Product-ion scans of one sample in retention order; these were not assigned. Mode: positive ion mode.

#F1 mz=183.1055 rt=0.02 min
87.0396 13
97.0374 20
98.0043 14
101.0575 13
107.0537 42
113.0569 12
117.0653 14
123.0429 23
154.0650 16
183.1038 100

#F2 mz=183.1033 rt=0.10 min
97.0389 14
97.9677 26
103.0470 37
107.0599 27
109.0959 100
110.1057 21
113.0585 33
137.0937 15
181.0784 15
183.1008 31

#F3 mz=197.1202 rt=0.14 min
91.0535 60
95.0790 100
97.0261 100
98.0342 51
103.0503 77
105.0662 84
123.1077 66
135.1138 50
168.0765 62
197.1219 57

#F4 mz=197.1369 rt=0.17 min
95.0413 16
97.0284 44
98.0522 15
103.0497 18
105.0664 57
107.0483 100
111.0464 15
115.0420 19
121.0668 29
123.1118 34

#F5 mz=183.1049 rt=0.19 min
91.0515 44
95.0460 22
97.0204 40
99.0395 27
107.0578 32
108.0521 30
109.0928 100
111.0341 22
113.0541 39
137.0964 68

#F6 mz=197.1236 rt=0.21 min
91.0537 26
95.0510 26
97.0263 100
103.0517 31
105.0657 47
107.0561 49
109.0612 66
113.0632 38
115.0485 34
121.0601 26

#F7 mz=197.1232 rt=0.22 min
91.0468 43
95.0821 36
97.0233 100
105.0691 95
107.0664 30
109.0561 49
111.0478 54
115.0433 38
117.0661 28
125.0546 33

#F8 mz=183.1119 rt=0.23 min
97.0224 50
97.9621 91
105.0710 50
107.0461 84
109.0999 100
113.0635 97
121.0283 39
122.0723 37
139.0352 41
154.0789 45

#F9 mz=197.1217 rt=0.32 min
91.0489 54
95.0719 54
97.0238 100
103.0492 30
105.0716 33
107.0498 66
109.0688 29
111.0419 49
115.0501 41
123.0819 53

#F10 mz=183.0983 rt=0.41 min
96.0391 16
97.0215 29
103.0396 26
107.0541 58
109.0987 100
113.0616 45
115.0394 20
149.0567 16
154.0552 16
183.1007 69

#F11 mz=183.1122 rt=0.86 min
97.0267 40
99.0405 35
103.0505 41
109.0985 100
111.0432 42
119.0839 36
121.0645 33
123.0357 44
154.0647 41
167.0667 41

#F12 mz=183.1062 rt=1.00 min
91.0487 37
95.0457 26
97.0228 37
107.0488 36
109.0952 100
111.0445 37
113.0199 19
115.0362 25
119.0847 30
183.1077 57

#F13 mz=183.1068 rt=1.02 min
95.0465 22
104.0654 18
107.0469 64
109.0973 100
111.0444 24
113.0579 80
113.9623 19
116.9703 20
151.0754 19
183.1040 57

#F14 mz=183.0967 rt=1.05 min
91.0508 55
95.0827 28
97.0247 89
97.9641 48
107.0825 24
109.0929 100
111.0512 30
113.0542 43
121.0640 51
125.0410 26

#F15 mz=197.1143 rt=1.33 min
91.0510 52
95.0529 55
97.0252 100
103.0550 28
105.0732 66
107.0546 70
111.0426 50
123.1081 30
125.0325 27
197.1137 100

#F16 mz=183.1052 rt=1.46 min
91.0582 36
96.0417 42
97.0183 35
99.0409 51
103.0548 37
105.0662 38
107.0515 100
111.0491 36
113.0572 87
122.0710 35

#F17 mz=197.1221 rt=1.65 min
97.0275 68
105.0680 100
107.0517 90
113.0571 52
114.0619 26
115.0383 29
121.0543 23
123.0759 41
124.1086 35
125.0551 25

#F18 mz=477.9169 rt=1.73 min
312.1631 26
359.9651 24
360.9034 23
362.9380 37
366.1137 21
371.0605 26
378.9220 100
401.9365 32
430.9273 21
472.9167 39

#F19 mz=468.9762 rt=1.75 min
333.9641 25
351.9804 66
352.9860 35
369.9927 100
370.9820 80
371.9972 34
374.9892 76
376.0122 32
376.9908 20
422.9597 19

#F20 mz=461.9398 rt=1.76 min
301.1339 51
347.1590 62
362.9419 100
378.9050 74
385.9825 44
397.0778 45
399.1014 83
401.9392 45
432.8928 48
458.9271 43

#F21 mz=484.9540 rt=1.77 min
308.9130 45
344.9379 28
362.9466 100
363.9473 22
364.9343 36
367.9475 37
385.9583 68
438.9215 34
456.9363 85
479.9512 35

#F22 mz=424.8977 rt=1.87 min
120.0606 22
220.9790 16
282.1646 18
288.9224 100
301.1810 17
313.0122 21
330.9494 25
358.9795 14
365.2194 13
374.1327 29

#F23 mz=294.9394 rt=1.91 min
91.0533 34
97.9893 35
101.0536 39
109.0742 100
111.0870 19
136.0539 9
247.8759 8
257.1423 35
277.1270 45
293.2067 78

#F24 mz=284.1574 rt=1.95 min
91.0532 12
93.0382 17
101.0050 14
105.0700 14
110.0740 20
118.0808 15
119.0889 13
120.0526 7
123.0215 15
284.1569 100

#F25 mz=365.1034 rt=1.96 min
108.0384 9
110.0718 7
122.0693 16
139.0863 7
274.9340 8
299.0924 9
302.9466 9
307.1307 13
329.1476 10
365.1001 100

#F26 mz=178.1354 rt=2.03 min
92.0458 26
93.0563 22
94.0594 24
106.0675 29
108.0771 81
109.0777 58
121.0712 42
133.0788 23
135.0864 25
178.1347 100

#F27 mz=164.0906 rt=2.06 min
93.0430 56
94.0384 65
104.0458 68
105.0738 54
106.0606 88
108.0483 71
120.0472 66
122.0557 58
146.0710 100
148.0657 53

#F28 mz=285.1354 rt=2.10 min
93.0417 7
103.0517 14
108.0430 5
110.0682 34
120.0764 18
257.1406 5
267.1302 4
268.1204 5
283.1004 7
285.1328 100

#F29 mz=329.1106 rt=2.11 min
97.0252 31
108.0436 11
110.0684 21
122.0695 6
123.0766 10
124.0790 6
133.0496 6
150.0776 23
310.1039 5
329.1096 100

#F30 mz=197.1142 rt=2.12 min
93.0655 69
97.0187 78
107.0511 78
108.0570 77
109.0687 100
115.0495 45
117.0632 69
121.0654 56
125.0645 86
197.1138 75

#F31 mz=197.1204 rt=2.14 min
94.0352 44
95.0555 49
97.0237 100
97.0691 60
105.0688 63
108.0562 48
109.0596 59
113.0627 44
121.0644 50
125.0666 54

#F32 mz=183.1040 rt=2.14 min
94.0560 38
99.0404 35
101.0578 39
104.0487 30
107.0579 31
109.1005 100
110.0582 35
113.0533 65
124.0821 26
165.0463 35

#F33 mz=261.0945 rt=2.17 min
96.0396 45
107.0548 23
108.0434 100
109.0304 47
121.0512 27
123.0660 22
125.0739 30
133.0698 24
141.0606 28
157.0719 22

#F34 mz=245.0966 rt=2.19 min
98.0550 28
103.0533 6
109.0339 7
110.0626 11
116.0465 5
117.0589 6
125.0700 100
126.0653 14
181.0942 41
182.1012 10

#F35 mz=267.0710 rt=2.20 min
105.0501 25
107.0501 24
108.0490 47
109.0553 44
113.0642 32
119.0344 58
136.0604 100
138.0800 28
239.1465 34
265.1405 38

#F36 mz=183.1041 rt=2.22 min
91.0484 100
100.0734 66
107.0476 74
109.1102 66
111.0537 77
113.0675 72
114.0624 66
118.0615 69
136.0701 68
168.0727 67

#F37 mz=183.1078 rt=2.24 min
97.0247 27
105.0682 16
107.0528 33
109.0987 100
111.0419 17
113.0649 15
115.0487 16
125.0640 20
154.0636 16
167.0700 29

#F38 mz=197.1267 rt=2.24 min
95.0815 47
97.0239 93
107.0494 100
108.0567 34
109.0690 42
111.0453 52
115.0409 29
123.1091 66
125.0703 45
153.0975 33

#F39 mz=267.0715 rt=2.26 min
94.0374 30
106.0644 30
107.0495 41
108.0417 30
109.1017 29
110.0805 24
119.0385 38
122.0709 54
123.0854 34
136.0622 100

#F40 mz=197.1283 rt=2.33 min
91.0486 25
95.0817 59
97.0243 100
98.0578 28
103.0548 31
105.0660 76
107.0551 35
111.0421 39
121.0775 34
123.0844 24

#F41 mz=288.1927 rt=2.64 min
100.0699 3
108.0771 3
109.0774 6
110.0520 11
126.0892 3
137.0355 3
270.1730 13
271.1711 3
273.1496 2
288.1912 100

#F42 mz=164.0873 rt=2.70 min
91.0546 21
100.0727 54
101.0512 27
105.0621 100
106.0636 51
118.0541 19
119.0553 68
122.0624 16
124.0681 21
150.0634 22

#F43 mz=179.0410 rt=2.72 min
94.0617 44
96.0796 57
97.0660 50
98.0887 52
104.0455 56
106.0539 100
117.0396 51
120.0733 81
121.0685 46
146.0641 47

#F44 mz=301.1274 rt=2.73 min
93.0443 8
96.0589 9
110.0767 31
118.0440 7
273.1375 16
284.1168 23
285.0898 9
286.1176 7
293.0807 10
301.1295 100

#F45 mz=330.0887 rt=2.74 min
82.0619 9
97.0253 100
98.0255 12
105.0645 9
109.0582 10
133.0488 13
150.0722 32
152.0531 20
271.0757 11
328.1035 39

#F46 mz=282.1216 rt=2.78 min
98.0906 24
109.0498 33
115.0392 23
116.0438 28
117.0502 23
133.0530 48
147.1087 24
150.0798 100
264.1743 25
282.1191 43

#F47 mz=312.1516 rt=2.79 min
97.0230 28
109.0255 5
123.0744 6
131.0505 5
136.0578 8
157.0939 6
266.0144 5
267.9898 5
293.1605 7
312.1522 100

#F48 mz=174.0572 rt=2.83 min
94.0618 22
102.0436 62
103.0489 100
105.0575 20
117.0580 42
118.0639 24
128.0468 24
129.0542 37
130.0695 20
131.0720 26

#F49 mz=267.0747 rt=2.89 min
95.0012 26
97.0213 26
108.0482 35
109.0442 30
110.0311 100
111.0465 34
121.0589 24
133.0517 72
136.0595 35
150.0765 64

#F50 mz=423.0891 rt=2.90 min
153.0746 14
267.0942 16
305.9688 15
331.0574 23
339.0242 100
380.0363 15
381.0860 24
382.0876 15
392.0758 33
393.0767 19

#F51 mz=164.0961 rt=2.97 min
90.0311 43
93.0282 42
94.0306 90
95.0666 38
105.0746 42
107.0824 41
121.0564 64
122.0619 36
162.0753 37
164.0982 100

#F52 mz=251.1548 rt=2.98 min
93.0396 9
94.0430 8
95.0584 10
105.0727 11
107.0870 6
110.0727 100
111.0881 8
112.0945 5
129.0478 4
249.1314 14

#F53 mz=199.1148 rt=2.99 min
97.0732 28
98.0588 38
105.0688 31
107.0521 72
110.0847 24
119.0639 25
123.1086 28
125.0672 100
153.0997 66
197.1178 52

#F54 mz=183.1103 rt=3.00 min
94.0634 28
95.0690 32
98.0542 27
107.0460 54
109.0959 100
111.0795 24
113.0576 27
119.0720 24
122.0688 31
136.0705 25

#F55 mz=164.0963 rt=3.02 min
93.0394 22
95.0496 39
100.0837 22
105.0742 34
107.0332 25
108.0760 27
119.0354 23
120.0428 98
121.0499 100
122.0542 24

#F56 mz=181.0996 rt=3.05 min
83.0149 35
91.0466 42
96.0636 34
97.0256 35
101.0191 43
104.0508 43
107.0427 88
109.0950 100
113.0580 36
115.0258 42

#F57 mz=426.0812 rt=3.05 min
267.0781 35
268.9835 24
271.0572 59
272.0085 100
275.0343 34
281.1212 26
283.0752 26
338.0607 40
340.0399 26
426.0770 49

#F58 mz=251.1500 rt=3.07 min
93.0409 27
95.0554 9
107.0613 7
110.0691 100
111.0716 6
122.0695 7
251.1510 15

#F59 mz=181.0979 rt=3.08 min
94.0386 32
97.0344 31
105.0510 31
106.0719 25
107.0481 34
108.0534 25
109.0969 100
113.0594 44
121.0632 25
148.0703 26

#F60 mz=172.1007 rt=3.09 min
86.0554 44
94.0581 25
102.0455 100
103.0576 32
110.0605 26
126.0335 24
128.0616 33
129.0588 26
130.0634 47
152.9937 25

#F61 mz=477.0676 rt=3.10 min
267.0755 100
270.0452 21
290.9906 19
292.0155 20
319.0837 17
323.0545 14
324.0975 16
340.9927 16
363.0771 27
381.0759 32

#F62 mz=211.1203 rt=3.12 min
94.0636 30
106.0654 60
107.0685 13
108.0401 14
115.0535 36
124.0737 20
134.0588 100
140.0651 14
152.0717 54
153.0668 12

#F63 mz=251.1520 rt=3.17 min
93.0394 20
95.0576 5
110.0705 100
111.0717 8
251.1496 14

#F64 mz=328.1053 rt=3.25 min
91.0420 14
94.0296 15
113.0522 14
150.0761 100
180.0630 14
264.1021 31
290.2455 14
310.0914 64
311.1587 17
313.1310 16

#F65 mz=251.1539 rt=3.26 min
93.0413 11
94.0471 5
95.0564 9
110.0701 100

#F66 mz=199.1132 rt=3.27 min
98.0509 40
99.0846 38
103.0517 51
105.0672 74
109.0650 43
116.0537 53
125.0692 100
130.0642 44
153.0978 37
197.1211 36

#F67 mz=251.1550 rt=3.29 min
93.0405 18
95.0579 10
107.0515 4
110.0698 100
111.0612 6

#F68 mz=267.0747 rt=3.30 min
82.0596 91
94.0476 74
105.0708 74
107.0517 70
117.0666 100
123.0475 70
141.8667 75
176.0522 72
231.1639 84
265.1082 75

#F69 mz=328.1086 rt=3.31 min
94.0364 24
97.0224 56
106.0410 16
107.0600 24
150.0805 100
292.0809 23
302.1805 13
310.1024 69
312.1664 14
328.1087 77

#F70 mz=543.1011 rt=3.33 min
267.0805 97
282.1125 49
297.0938 100
298.1284 30
299.0850 38
301.1195 36
302.0207 35
317.0151 36
359.0192 31
543.0978 80

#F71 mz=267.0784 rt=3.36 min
116.1087 19
118.0678 24
124.0772 19
129.0636 25
133.0671 36
135.0960 33
137.0168 27
144.0477 31
250.1082 28
267.0818 100

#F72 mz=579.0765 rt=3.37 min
317.0188 34
318.0396 18
320.0944 12
334.1167 14
334.9947 100
336.1140 17
336.9872 51
376.0057 40
377.0144 17
543.1002 23

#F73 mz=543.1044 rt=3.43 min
267.0731 100
282.0380 48
296.1172 31
297.1089 95
299.1216 43
300.0642 55
301.1265 71
340.0350 42
479.0930 43
543.1080 82

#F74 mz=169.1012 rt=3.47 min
95.0555 36
96.0757 100
98.0622 25
106.0756 28
107.0718 45
108.0694 47
109.0505 51
113.9850 25
114.1043 38
139.0819 48

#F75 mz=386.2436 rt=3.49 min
113.0324 100
114.0380 14
125.0632 18
126.0364 17
144.0465 91
169.0956 19
317.0124 21
322.0841 21
384.2036 20
386.2385 85

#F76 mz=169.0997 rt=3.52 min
95.0602 12
96.0748 43
98.0567 100
105.0487 16
106.0674 14
113.1059 12
121.1237 18
129.0784 5
129.9854 13
131.0816 14

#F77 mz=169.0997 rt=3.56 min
92.0501 23
94.0593 18
98.0543 100
104.9389 22
106.0635 17
107.0673 20
109.0671 16
119.0602 16
126.0568 19
135.0653 23

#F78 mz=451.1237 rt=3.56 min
108.0511 44
259.0667 32
267.0717 70
268.0702 36
282.1200 59
283.0528 45
297.0089 35
323.1016 32
381.0941 53
406.0865 100

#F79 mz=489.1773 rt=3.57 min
107.0476 5
108.0426 5
119.0527 5
125.0695 100
126.0620 8
153.1034 16
181.0986 45
245.1055 23
267.0853 7
472.2822 4

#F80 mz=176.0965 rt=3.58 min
91.0446 56
102.0440 36
103.0510 31
104.0458 100
106.0664 49
115.0464 30
121.0589 35
136.0573 40
150.0517 77
161.0779 55

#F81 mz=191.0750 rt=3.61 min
91.0540 29
94.0478 11
103.0494 26
104.0541 24
105.0636 22
106.0238 26
107.0521 37
109.0306 12
115.0524 100
125.0260 32

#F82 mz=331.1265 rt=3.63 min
107.0451 35
108.1036 11
121.0485 9
124.0681 11
128.0575 10
267.1294 45
268.1346 33
288.0673 12
329.1602 40
331.1299 100

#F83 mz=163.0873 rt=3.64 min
93.0541 28
102.0585 11
104.0592 18
105.0652 46
107.0652 25
120.0449 35
133.0565 100

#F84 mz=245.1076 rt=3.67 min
98.0559 13
125.0692 100
126.0719 7
181.1010 33

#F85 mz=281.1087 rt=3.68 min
112.0509 9
120.0561 9
121.0386 9
122.0688 16
123.0721 35
145.0674 9
150.0752 14
262.1485 16
279.1649 8
281.1088 100

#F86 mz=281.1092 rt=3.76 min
96.0646 4
104.0442 2
107.0425 4
108.0421 5
119.0576 3
122.0719 5
123.0796 40
124.0794 9
149.0253 3
281.1072 100

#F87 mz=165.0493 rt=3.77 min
95.0771 27
96.0643 24
98.0527 24
104.0536 30
105.0698 100
106.0622 23
107.0549 68
117.0537 22
120.0916 42
148.0662 35

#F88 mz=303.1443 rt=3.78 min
95.0569 5
104.0400 4
107.0480 5
110.0697 7
122.0696 9
123.0824 4
139.0976 5
285.0870 31
301.1103 5
303.1483 100

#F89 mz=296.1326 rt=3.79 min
100.0754 100
101.0728 23
109.0483 26
114.0885 16
123.0711 27
133.0510 48
136.0584 18
150.0792 44
277.1555 20
296.1312 49

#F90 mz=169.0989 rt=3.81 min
95.0620 10
96.0769 100
98.0554 53
106.0600 10
107.0552 27
108.0966 11
109.0737 16
110.1035 11
124.0745 20
133.0712 17

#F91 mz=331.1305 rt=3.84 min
113.0648 2
267.1313 53
268.1313 6
300.0917 2
313.1141 5
329.1693 4
331.1308 100

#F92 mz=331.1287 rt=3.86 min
124.0783 5
267.1318 64
268.1414 7
329.1071 4
331.1287 100

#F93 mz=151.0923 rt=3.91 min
105.0706 36
107.0458 100
108.0521 17
111.0873 8
135.0558 22

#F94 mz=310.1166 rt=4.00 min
97.0666 13
100.0745 28
107.0491 36
108.0518 15
110.0283 14
123.0710 12
136.0618 100
137.0523 21
293.1610 27
294.1463 12

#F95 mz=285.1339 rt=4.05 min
95.0530 43
97.0683 27
100.0603 39
103.0509 62
110.0790 100
111.0500 54
111.9890 30
125.0614 29
257.1293 35
269.0950 33

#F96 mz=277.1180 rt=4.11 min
91.0565 17
103.0530 25
107.0487 100
108.0477 22
120.0687 27
121.0238 30
125.0650 23
137.0698 18
152.0725 18
215.0815 17

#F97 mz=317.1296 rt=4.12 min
113.9619 10
115.0537 18
117.0497 16
118.0682 16
130.0610 100
132.0981 11
158.0634 20
160.0715 14
300.0977 11
301.1271 12

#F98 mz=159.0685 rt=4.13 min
102.0459 100
103.0497 89
104.0505 17
112.0274 20
115.0586 25
130.0596 39
131.0719 30

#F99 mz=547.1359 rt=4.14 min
269.0937 100
270.0853 64
285.1292 87
298.0780 56
298.1472 63
299.0976 56
302.1250 70
303.1169 85
337.0091 80
529.1525 85

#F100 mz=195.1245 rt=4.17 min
91.0519 68
97.0204 62
103.0525 72
105.0611 63
107.0749 100
108.0785 39
109.0981 42
115.0400 47
121.0615 62
124.0981 37

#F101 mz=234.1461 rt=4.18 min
94.0338 13
96.0517 11
106.0456 10
107.0481 100
108.0491 49
109.0511 33
123.0675 33
124.0720 9
136.0719 17
150.0771 68

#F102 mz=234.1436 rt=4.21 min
96.0536 9
106.0353 14
107.0474 38
108.0464 53
109.0490 18
123.0667 19
133.0489 11
135.0550 7
150.0780 100
151.0790 9

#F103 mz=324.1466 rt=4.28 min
95.0545 14
108.0470 11
110.0710 26
111.0625 10
115.0559 15
126.0457 12
130.0643 32
140.0849 10
322.1439 19
324.1440 100

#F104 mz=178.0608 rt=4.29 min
94.0595 28
95.0303 23
103.0550 28
105.0487 34
106.0339 43
110.0737 31
115.0576 22
118.0493 32
130.0622 100
131.0651 33

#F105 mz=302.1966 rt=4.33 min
102.0876 100
105.0685 50
110.0722 65
120.0412 45
130.0585 64
132.0941 46
197.1118 44
257.0924 64
283.1187 59
284.1000 77

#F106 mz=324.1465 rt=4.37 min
108.0594 34
110.0679 100
113.0281 29
117.0556 13
122.0704 19
130.0666 57
156.0576 13
296.1603 23
306.1358 20
322.1571 16

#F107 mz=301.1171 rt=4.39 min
102.0987 9
105.0654 5
118.0622 6
135.0937 5
136.0786 6
268.0788 5
271.1083 8
282.1010 9
283.1335 6
301.1195 100

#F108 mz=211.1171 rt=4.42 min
94.0588 66
95.0602 100
97.0713 84
98.0566 86
113.1015 56
115.0550 93
122.0813 96
123.0828 59
135.0885 89
140.0473 86

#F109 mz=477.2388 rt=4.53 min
107.0435 22
110.0674 16
124.0846 10
169.0211 11
249.0920 13
250.1240 12
250.1862 15
277.1180 100
285.1268 23
290.1025 10

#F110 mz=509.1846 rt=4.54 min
110.0722 26
137.0440 14
267.0976 7
277.1102 16
282.1015 11
283.0751 7
285.1362 100
300.0821 6
323.0849 8
324.1594 7

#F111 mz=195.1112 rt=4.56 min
97.0282 9
98.0565 100
99.0599 13
100.0713 7
105.0697 5
106.9984 59
118.0282 19
124.0252 5
147.0556 5
195.1133 10

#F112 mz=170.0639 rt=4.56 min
94.0614 20
95.0599 39
104.0414 23
106.0621 31
107.0668 33
108.0515 100
109.0500 30
122.0701 17
126.0408 28
154.0867 27

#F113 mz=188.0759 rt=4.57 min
97.0091 85
99.0244 77
103.0462 18
106.0624 100
107.0740 42
138.0372 32
139.0426 49
140.0447 33
152.0485 23
170.0676 49

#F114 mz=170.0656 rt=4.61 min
95.0568 47
97.0116 42
98.0569 47
106.0600 46
108.0468 93
109.0633 41
118.0438 36
125.0199 57
126.0352 100
133.0810 38

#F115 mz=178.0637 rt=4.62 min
93.0448 14
103.0567 16
104.0479 15
105.0448 25
107.0665 16
108.0802 29
121.0726 27
130.0662 16
136.0493 100
160.0562 12

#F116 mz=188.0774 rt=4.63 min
94.0640 10
97.0070 83
99.0233 49
106.0631 100
107.0722 48
112.0209 15
138.0355 50
139.0445 51
140.0515 42
170.0641 44

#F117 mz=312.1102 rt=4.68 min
97.0224 12
108.0676 17
109.0427 15
119.0353 23
133.0493 81
136.0666 83
137.0621 25
150.0814 100
277.1598 14
278.0509 14

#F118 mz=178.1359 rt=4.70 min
97.0736 22
104.0493 19
105.0476 28
106.0635 20
108.0779 82
109.0720 51
121.0737 47
135.0894 19
136.0531 35
178.1350 100

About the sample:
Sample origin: Streptomyces
MS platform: micrOTOF-Q II
Study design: Marine bacteria isolates were grown in A1 liquid medium and extracted with ethyl acetate for molecular networking. Isolates are annotated with insecticidal and cytotoxic activity and origin.
Run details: extract: ethyl acetate; setting: deep sea; insecticidal activity class: C; method: C18 reverse phase, ESI positive, micrOTOF-Q II; material: bacterial culture extract; medium: A1 liquid medium
Dataset: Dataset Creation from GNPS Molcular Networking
